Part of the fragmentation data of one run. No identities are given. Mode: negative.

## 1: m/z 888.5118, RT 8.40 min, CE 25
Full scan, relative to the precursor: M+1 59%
strong (>30%): 130.983 158.978
medium (5-30%): 115.920 195.085 750.578

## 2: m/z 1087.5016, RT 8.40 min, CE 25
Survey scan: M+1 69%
strong (>30%): 883.529
medium (5-30%): 110.049 128.158 161.045 281.251 398.979 935.655

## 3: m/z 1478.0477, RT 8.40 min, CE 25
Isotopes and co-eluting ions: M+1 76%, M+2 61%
strong (>30%): 227.201 253.217 688.498 714.509
medium (5-30%): 279.232 404.655

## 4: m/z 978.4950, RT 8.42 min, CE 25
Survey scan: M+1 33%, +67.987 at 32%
strong (>30%): 112.985
medium (5-30%): 180.973 910.568
weak (<5%): 213.916 279.284 424.987

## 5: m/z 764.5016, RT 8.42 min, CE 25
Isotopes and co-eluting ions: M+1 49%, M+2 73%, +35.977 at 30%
strong (>30%): 253.218 303.234
medium (5-30%): 168.043 259.243 279.235 478.298 714.512
weak (<5%): 78.958 224.070 227.202 704.535

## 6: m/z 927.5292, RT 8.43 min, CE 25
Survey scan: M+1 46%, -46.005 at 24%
strong (>30%): 859.536
medium (5-30%): 78.958 112.985 152.996 171.006 223.003 241.013 279.234 281.249 301.945 417.244 579.292 927.522
weak (<5%): 435.251 620.113

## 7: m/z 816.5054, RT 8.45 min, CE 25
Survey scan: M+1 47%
strong (>30%): 112.985
medium (5-30%): 75.066 76.905 219.235 267.236 301.954 596.426

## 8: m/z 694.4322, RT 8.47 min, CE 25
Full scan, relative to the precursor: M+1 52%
strong (>30%): 171.102 255.234 634.410
medium (5-30%): 185.119 365.910
weak (<5%): 138.168 158.813 213.919

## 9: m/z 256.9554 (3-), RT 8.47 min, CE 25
strong (>30%): 210.950 228.961
medium (5-30%): 75.355 78.874 139.667 146.498 182.955
weak (<5%): 145.925

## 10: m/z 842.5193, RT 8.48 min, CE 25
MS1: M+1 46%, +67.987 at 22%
strong (>30%): 112.985

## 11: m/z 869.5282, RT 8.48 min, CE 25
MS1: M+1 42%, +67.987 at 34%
strong (>30%): 112.985
medium (5-30%): 180.974 673.536
weak (<5%): 301.951

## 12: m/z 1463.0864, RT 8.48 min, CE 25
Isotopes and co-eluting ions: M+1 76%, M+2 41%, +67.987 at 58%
strong (>30%): 673.531
medium (5-30%): 168.043 253.217 714.512
weak (<5%): 78.958 301.904

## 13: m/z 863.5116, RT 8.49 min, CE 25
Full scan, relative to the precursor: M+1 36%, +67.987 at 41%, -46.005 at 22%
strong (>30%): 174.956
medium (5-30%): 146.961
weak (<5%): 152.995 168.124 217.211 267.234 317.031 797.953

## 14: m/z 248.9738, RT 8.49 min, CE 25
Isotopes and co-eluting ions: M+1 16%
strong (>30%): 248.974
medium (5-30%): 112.985
weak (<5%): 98.970 147.998

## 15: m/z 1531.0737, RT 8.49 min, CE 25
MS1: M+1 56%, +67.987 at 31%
strong (>30%): 112.985 673.531
medium (5-30%): 87.684 114.238 172.117 225.164 253.219 279.234 386.518 602.139

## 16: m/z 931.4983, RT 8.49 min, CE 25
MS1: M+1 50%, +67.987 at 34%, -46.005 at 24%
strong (>30%): 174.956
medium (5-30%): 146.961 242.945
weak (<5%): 76.945 100.995 464.402 512.426 572.338

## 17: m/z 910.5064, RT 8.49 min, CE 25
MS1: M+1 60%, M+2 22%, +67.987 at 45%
strong (>30%): 112.985
medium (5-30%): 137.101 152.997 180.974 205.844 241.013 259.021 307.268 842.474
weak (<5%): 308.270 405.073

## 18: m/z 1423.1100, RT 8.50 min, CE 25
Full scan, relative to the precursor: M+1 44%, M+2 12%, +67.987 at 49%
strong (>30%): 673.532 674.536
medium (5-30%): 168.043
weak (<5%): 78.958 95.888 172.199 301.904 673.664

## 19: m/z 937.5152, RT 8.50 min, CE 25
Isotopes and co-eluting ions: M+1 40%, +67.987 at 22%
strong (>30%): 112.985
medium (5-30%): 180.973 426.715 480.557 893.220
weak (<5%): 757.262 790.720

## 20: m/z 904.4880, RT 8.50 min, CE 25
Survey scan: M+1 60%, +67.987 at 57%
strong (>30%): 112.985 174.956
medium (5-30%): 124.035 146.961

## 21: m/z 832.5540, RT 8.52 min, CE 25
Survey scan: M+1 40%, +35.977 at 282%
strong (>30%): 152.996 281.250 327.233 417.243 772.537
medium (5-30%): 78.958 102.957 229.198 279.232 283.245 301.220 435.254 462.301 698.471 745.487

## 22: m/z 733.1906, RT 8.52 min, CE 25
strong (>30%): 673.532
medium (5-30%): 168.043
weak (<5%): 78.958

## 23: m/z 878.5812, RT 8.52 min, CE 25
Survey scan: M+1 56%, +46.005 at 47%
strong (>30%): 267.969 281.250
medium (5-30%): 78.958 125.096 171.102 174.956 201.113 205.186 260.935 327.233 345.243 548.233

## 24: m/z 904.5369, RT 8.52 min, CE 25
strong (>30%): 112.985 146.961 174.956
medium (5-30%): 145.960 190.923 291.104 341.153 363.111 400.216 510.938 528.294

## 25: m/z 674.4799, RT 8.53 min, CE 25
strong (>30%): 78.958 168.043
medium (5-30%): 169.047
weak (<5%): 122.985

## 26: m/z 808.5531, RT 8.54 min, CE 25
strong (>30%): 78.958 152.995 255.234 281.249 303.235 417.243 721.485
medium (5-30%): 96.969 253.218 283.244 327.234 329.250 391.228 409.238 435.254 438.299 439.225 748.529

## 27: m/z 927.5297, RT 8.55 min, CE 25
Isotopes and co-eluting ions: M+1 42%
strong (>30%): 281.250 859.538
medium (5-30%): 78.958 102.956 152.995 171.006 241.012 279.234 417.241 447.754 491.806 579.292 669.148 927.537

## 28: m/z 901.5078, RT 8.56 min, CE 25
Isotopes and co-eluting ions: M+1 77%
strong (>30%): 279.234 305.251 306.253 833.521 841.562
medium (5-30%): 112.985 241.012 255.235 327.231 328.238 358.296 431.708 524.542 553.279

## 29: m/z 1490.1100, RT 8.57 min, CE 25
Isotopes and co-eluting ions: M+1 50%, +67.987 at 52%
strong (>30%): 112.985 673.533 674.535
medium (5-30%): 96.047 168.042 198.241 279.233 380.951 686.695 1361.693

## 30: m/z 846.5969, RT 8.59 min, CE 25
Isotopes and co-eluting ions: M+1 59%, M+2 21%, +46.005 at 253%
strong (>30%): 89.023 101.024 113.024 119.034 161.045 179.056 522.494 846.603
medium (5-30%): 85.029 143.034 221.067 255.233 281.249 327.235 418.712 666.536 684.548 821.326

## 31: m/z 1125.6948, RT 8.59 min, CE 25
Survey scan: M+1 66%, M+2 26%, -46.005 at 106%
strong (>30%): 101.023 111.963 513.815 690.901 876.620 938.395 1059.290 1079.695

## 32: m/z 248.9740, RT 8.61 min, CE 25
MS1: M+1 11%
strong (>30%): 248.974
medium (5-30%): 112.985
weak (<5%): 202.221 204.080

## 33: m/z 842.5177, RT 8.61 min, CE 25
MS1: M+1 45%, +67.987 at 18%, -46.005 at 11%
strong (>30%): 112.985
weak (<5%): 538.857 732.195

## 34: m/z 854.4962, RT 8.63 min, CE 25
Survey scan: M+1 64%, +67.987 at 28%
strong (>30%): 279.233 283.243 327.235 345.245 466.337 786.505
medium (5-30%): 173.957 211.096 261.204 301.948 476.280 549.572 568.797 601.760 794.560

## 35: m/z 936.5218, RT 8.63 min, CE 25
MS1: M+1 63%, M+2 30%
strong (>30%): 112.985
medium (5-30%): 180.973

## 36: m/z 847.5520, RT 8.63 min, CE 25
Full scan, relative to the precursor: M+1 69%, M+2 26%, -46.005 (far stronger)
strong (>30%): 89.024 309.281 327.235 847.561
medium (5-30%): 101.024 113.024 119.035 158.980 179.057 254.132 261.063 283.244 307.266 329.248 523.492

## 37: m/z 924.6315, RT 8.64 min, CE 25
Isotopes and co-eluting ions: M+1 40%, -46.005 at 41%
strong (>30%): 89.024 161.045 179.056 878.629
medium (5-30%): 101.024 113.024 119.034 161.888 255.236 258.282 489.151 505.051 704.932 864.846

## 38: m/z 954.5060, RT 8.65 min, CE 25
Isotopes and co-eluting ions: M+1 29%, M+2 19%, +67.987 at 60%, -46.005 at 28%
strong (>30%): 174.956
medium (5-30%): 146.961 152.037 679.963

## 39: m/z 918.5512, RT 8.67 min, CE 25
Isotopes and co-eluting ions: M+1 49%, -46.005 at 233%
strong (>30%): 112.985
medium (5-30%): 301.951 366.954 794.106

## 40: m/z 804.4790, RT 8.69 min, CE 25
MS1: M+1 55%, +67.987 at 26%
strong (>30%): 253.218 303.234 736.494
medium (5-30%): 112.985 140.011 259.245 281.249 450.267
weak (<5%): 196.038 255.233 267.233 371.046 744.558

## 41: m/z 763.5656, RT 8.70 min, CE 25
strong (>30%): 168.043 241.218 253.218 254.222 703.531
medium (5-30%): 78.958 227.202 228.206 242.221 267.234 268.237
weak (<5%): 122.985 329.251 330.254 467.301 702.511

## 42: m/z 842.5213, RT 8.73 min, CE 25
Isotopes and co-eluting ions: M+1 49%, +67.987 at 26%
strong (>30%): 112.985
medium (5-30%): 281.251
weak (<5%): 152.995 217.200 464.364 794.196

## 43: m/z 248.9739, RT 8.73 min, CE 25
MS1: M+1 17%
strong (>30%): 248.974
medium (5-30%): 112.985
weak (<5%): 91.077 213.715

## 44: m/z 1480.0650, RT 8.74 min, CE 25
strong (>30%): 253.219 267.234 702.512
medium (5-30%): 112.033 227.202 241.218 329.249 529.438 762.518 884.214

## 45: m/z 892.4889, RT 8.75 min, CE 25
strong (>30%): 112.985 174.956
medium (5-30%): 146.961 302.217
weak (<5%): 127.863 128.158 300.333 319.912 390.363 450.812

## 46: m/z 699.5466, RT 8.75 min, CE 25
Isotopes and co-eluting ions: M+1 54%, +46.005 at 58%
strong (>30%): 168.043 699.551
medium (5-30%): 78.958
weak (<5%): 338.932

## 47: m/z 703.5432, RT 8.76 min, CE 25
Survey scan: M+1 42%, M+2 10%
strong (>30%): 168.043 253.218 254.221 703.540
medium (5-30%): 78.958 227.202 228.206 241.218 242.221 267.234 268.237
weak (<5%): 224.070 239.202 467.298

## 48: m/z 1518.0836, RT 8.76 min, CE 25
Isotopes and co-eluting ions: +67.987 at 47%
strong (>30%): 253.218 279.235 702.514 740.533
medium (5-30%): 87.372 202.613 227.202 237.866 241.219 255.234 267.234 277.118 277.220 283.298 301.898 676.379 703.541 1169.888

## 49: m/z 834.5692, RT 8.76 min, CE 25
strong (>30%): 152.995 241.013 255.234 256.237 279.234 280.237 281.250 327.233 391.229 747.504 774.550
medium (5-30%): 78.958 301.904 329.248 392.233 417.245 464.315 554.284

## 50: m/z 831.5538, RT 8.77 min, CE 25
strong (>30%): 112.985
medium (5-30%): 703.544
weak (<5%): 113.988

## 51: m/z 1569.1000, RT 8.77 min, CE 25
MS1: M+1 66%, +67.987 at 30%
strong (>30%): 253.218 281.249 301.218 702.511 703.538 790.549 791.547
medium (5-30%): 119.857 166.079 494.616 547.367

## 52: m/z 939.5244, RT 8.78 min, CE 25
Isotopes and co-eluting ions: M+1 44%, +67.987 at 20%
strong (>30%): 871.539
medium (5-30%): 122.882 241.013 269.250 272.072 303.235 315.115 405.242 567.295 653.267 808.800

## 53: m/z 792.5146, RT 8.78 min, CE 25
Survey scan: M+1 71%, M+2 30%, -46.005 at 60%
strong (>30%): 377.248
medium (5-30%): 78.958 213.971 253.216 255.232 258.234 277.219 279.233 281.250 282.252 283.255 301.219 302.222 303.228 395.260 705.492

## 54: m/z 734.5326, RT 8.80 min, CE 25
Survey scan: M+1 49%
strong (>30%): 227.202 281.250 674.523
medium (5-30%): 168.043 199.171 253.219 255.235 410.268
weak (<5%): 78.958 144.023 148.915 183.950 184.937 267.234 271.229 464.321 673.526

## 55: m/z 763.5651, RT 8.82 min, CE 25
strong (>30%): 168.043 253.218 703.535
medium (5-30%): 78.958 227.202 239.202 241.218 242.221 254.222 255.233 267.234 268.237
weak (<5%): 122.985 228.206 240.206 256.238 301.905 466.297

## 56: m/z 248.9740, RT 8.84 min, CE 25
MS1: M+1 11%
strong (>30%): 248.974
medium (5-30%): 112.985
weak (<5%): 107.901

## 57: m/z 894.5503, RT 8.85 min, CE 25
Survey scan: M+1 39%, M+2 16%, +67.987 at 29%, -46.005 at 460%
strong (>30%): 112.985
medium (5-30%): 174.957
weak (<5%): 167.895 312.853 343.937

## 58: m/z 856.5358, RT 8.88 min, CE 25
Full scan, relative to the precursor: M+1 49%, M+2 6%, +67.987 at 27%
strong (>30%): 112.985
weak (<5%): 454.890

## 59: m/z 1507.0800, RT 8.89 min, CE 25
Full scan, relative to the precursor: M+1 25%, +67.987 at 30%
strong (>30%): 253.217 267.233 703.526 729.532
medium (5-30%): 118.712 137.406 268.240 365.045 433.162 702.510 728.527 1092.133 1471.320

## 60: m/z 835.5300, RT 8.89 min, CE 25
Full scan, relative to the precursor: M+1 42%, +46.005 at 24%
strong (>30%): 78.958 152.996 281.250 283.341 327.234 328.235 330.254 350.336 482.868 748.498 759.858 835.541

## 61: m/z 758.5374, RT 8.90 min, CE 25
strong (>30%): 152.996 251.202 253.219 255.235 279.235 281.250 671.468 698.516
medium (5-30%): 78.958 214.051 225.186 227.204 249.188 389.211 391.227 409.239 417.244 435.255

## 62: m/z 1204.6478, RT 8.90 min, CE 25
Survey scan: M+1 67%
strong (>30%): 112.985 179.056 1022.670
medium (5-30%): 161.045 207.804 793.227 1119.512

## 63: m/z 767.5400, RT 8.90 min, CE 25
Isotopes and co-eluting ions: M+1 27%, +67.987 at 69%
strong (>30%): 253.218 277.218 278.222 279.234 280.237 281.250 282.253 305.250 306.253 767.548
medium (5-30%): 78.958 168.043 224.069 254.221 281.283 375.234
weak (<5%): 154.919 276.064

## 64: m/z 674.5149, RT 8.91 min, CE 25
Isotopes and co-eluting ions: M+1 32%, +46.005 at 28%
strong (>30%): 225.187 253.218 281.250 674.521
medium (5-30%): 168.043 227.202 241.219 410.269 438.302
weak (<5%): 78.958 199.170 255.233 267.233

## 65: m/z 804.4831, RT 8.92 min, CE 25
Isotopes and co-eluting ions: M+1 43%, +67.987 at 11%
strong (>30%): 255.234 301.218 736.494
medium (5-30%): 255.262 257.229 281.250 301.255 303.233 452.280 744.553
weak (<5%): 140.011 151.037 151.051 180.982 203.182 271.931 401.959

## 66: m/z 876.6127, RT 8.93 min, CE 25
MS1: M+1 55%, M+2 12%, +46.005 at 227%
strong (>30%): 89.024 101.024 113.024 161.045 179.056 534.492 696.546 876.609
medium (5-30%): 97.029 119.035 143.035 221.067 253.218 271.230 303.234 552.502 714.557 816.562

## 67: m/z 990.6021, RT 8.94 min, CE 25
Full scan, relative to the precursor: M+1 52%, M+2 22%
strong (>30%): 112.985
medium (5-30%): 75.937 278.854 632.635 699.527 876.618

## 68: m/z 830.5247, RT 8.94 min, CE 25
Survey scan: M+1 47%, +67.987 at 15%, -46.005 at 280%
strong (>30%): 112.985 303.233
medium (5-30%): 257.231 279.234 281.250 301.954 402.437 429.423 500.037 683.516 747.450 762.508
weak (<5%): 120.899

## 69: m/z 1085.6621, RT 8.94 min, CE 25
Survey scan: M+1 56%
strong (>30%): 84.953 94.123 555.567 756.812 919.614 1045.467

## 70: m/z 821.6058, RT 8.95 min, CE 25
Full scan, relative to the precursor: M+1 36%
strong (>30%): 255.234 761.583
medium (5-30%): 327.234 328.238
weak (<5%): 269.246 283.242 284.248 322.813 516.399 523.354 694.879 754.594

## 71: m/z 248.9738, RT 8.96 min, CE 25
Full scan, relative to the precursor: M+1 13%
strong (>30%): 248.974
weak (<5%): 112.985 126.904

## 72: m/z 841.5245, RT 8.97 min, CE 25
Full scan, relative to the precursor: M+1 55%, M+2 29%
strong (>30%): 281.249 773.536
medium (5-30%): 301.905 417.242
weak (<5%): 211.912 664.017

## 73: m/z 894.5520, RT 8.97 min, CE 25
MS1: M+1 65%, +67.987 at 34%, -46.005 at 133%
strong (>30%): 112.985
medium (5-30%): 217.873 255.233 301.910 385.258 802.030

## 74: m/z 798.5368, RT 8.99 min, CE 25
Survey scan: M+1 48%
strong (>30%): 112.985
medium (5-30%): 217.146 281.248 305.249 327.234

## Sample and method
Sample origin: Homo sapiens
Acquired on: ABI Sciex 6600 TripleTOF
Strain: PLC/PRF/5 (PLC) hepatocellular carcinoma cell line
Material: Cultured cells
Genotype: wild type
Run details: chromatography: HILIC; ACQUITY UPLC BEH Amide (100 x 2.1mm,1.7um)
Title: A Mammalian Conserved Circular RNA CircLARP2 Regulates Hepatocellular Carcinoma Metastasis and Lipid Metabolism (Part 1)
